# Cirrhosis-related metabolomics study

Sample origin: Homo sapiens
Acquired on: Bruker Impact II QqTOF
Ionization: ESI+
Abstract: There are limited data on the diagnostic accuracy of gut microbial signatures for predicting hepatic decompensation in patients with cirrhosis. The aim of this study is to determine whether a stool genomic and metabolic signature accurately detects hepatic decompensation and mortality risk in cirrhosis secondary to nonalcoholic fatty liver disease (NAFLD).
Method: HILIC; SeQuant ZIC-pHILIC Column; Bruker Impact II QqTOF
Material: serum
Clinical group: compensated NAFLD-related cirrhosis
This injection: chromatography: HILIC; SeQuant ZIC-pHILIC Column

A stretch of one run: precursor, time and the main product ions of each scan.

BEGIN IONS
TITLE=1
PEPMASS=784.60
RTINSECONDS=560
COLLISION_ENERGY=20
184.08 999
784.59 524
782.58 391
185.08 60
END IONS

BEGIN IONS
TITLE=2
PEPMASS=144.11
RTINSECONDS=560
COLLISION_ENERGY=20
144.11 999
END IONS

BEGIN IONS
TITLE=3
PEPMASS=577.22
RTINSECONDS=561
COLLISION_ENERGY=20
209.10 999
210.10 147
192.07 146
END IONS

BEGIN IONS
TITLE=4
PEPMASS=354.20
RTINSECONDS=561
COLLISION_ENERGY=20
223.10 999
132.11 529
144.07 355
130.09 330
225.10 319
86.10 302
103.06 246
97.03 175
224.10 131
END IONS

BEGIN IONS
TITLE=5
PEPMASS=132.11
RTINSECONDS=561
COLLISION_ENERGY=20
86.10 999
87.10 85
69.07 35
END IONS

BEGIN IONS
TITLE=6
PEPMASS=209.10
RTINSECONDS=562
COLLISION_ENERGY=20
94.07 999
146.07 594
136.08 478
120.05 466
118.07 408
74.03 298
192.07 287
123.02 278
90.10 216
72.08 194
END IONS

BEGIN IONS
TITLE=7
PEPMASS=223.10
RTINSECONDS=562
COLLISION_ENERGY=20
85.03 999
END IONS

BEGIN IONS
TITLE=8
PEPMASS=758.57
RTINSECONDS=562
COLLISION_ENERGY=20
758.58 999
184.08 954
185.08 44
756.57 25
END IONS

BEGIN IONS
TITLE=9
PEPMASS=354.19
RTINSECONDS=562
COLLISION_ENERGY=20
223.10 999
132.11 608
144.07 363
86.10 281
130.09 267
103.05 255
225.10 215
162.08 106
97.03 99
157.07 97
END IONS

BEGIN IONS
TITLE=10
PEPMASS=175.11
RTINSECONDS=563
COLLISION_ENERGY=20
70.07 999
112.08 468
86.10 418
132.11 140
116.08 94
118.09 69
87.10 53
71.07 51
175.11 45
END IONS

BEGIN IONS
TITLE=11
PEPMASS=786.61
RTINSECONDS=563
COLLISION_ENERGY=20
184.08 999
786.61 835
784.59 523
783.58 86
185.08 81
END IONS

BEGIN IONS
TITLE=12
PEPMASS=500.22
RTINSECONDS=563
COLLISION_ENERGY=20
132.11 999
497.35 189
86.10 181
498.35 156
104.11 106
500.22 97
184.08 91
133.11 62
185.08 52
130.09 45
END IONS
